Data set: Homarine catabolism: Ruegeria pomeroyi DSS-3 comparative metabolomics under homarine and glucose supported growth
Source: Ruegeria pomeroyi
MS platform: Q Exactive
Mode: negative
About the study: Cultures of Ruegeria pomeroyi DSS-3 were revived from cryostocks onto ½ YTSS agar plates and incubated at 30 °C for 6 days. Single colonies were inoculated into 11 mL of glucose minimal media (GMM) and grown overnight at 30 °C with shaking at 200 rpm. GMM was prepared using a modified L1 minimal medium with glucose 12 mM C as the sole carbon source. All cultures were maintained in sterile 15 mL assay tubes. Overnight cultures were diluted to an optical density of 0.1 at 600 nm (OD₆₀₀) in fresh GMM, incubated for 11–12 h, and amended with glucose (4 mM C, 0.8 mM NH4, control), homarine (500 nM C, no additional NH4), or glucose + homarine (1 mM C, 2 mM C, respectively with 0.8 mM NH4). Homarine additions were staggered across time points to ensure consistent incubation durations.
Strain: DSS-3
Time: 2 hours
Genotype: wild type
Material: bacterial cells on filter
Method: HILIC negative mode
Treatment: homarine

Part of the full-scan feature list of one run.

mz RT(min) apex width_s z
200.0671 24.90 7.1e4 5 -
156.0406 24.91 3.8e5 61 -
135.0554 24.91 3.4e5 90 -
96.0191 24.91 3.1e5 61 -
167.0567 24.91 2.5e5 67 -
158.0352 24.91 2.4e5 79 -
195.0518 24.91 2.1e5 43 -
115.0389 24.91 1.7e5 81 -
157.0246 24.91 1.7e5 14 -
210.0518 24.91 1.5e5 9 -
61.0088 24.91 1.4e5 10 -
220.0837 24.91 1.4e5 19 -
188.0459 24.91 1.4e5 16 -
147.0191 24.91 1.3e5 8 -
197.0675 24.91 1.3e5 66 -
236.0789 24.91 1.2e5 8 -
161.0349 24.91 1.2e5 18 -
211.0832 24.91 1.0e5 29 -
194.0678 24.91 1.0e5 15 -
215.0571 24.91 8.7e4 12 -
124.0268 24.91 8.4e4 11 -
224.0674 24.91 7.8e4 5 -
156.0769 24.91 7.0e4 7 -
222.0629 24.91 6.8e4 7 -
146.0543 24.91 6.3e4 9 -
234.0630 24.91 6.2e4 10 -
144.0405 24.91 6.0e4 12 -
100.0392 24.93 4.1e5 82 -
144.0557 24.93 2.2e5 102 -
121.0033 24.93 2.1e5 57 -
181.0724 24.93 1.9e5 64 -
169.0611 24.93 1.8e5 64 -
142.0137 24.93 1.6e5 7 -
206.0567 24.93 1.4e5 26 -
151.0252 24.93 1.3e5 76 -
114.0379 24.93 1.1e5 62 -
167.0648 24.93 1.1e5 4 -
116.9274 24.93 7.9e4 27 -
61.0027 24.93 7.3e4 5 -
170.0200 24.93 6.2e4 8 -
162.0301 24.94 3.9e5 71 -
123.0301 24.94 2.5e5 34 -
61.0175 24.94 1.8e5 8 -
183.0405 24.94 1.6e5 52 -
61.1154 24.94 1.5e5 28 -
93.0195 24.94 1.3e5 10 -
128.0091 24.96 1.8e5 17 -
106.0161 24.96 1.0e5 5 -
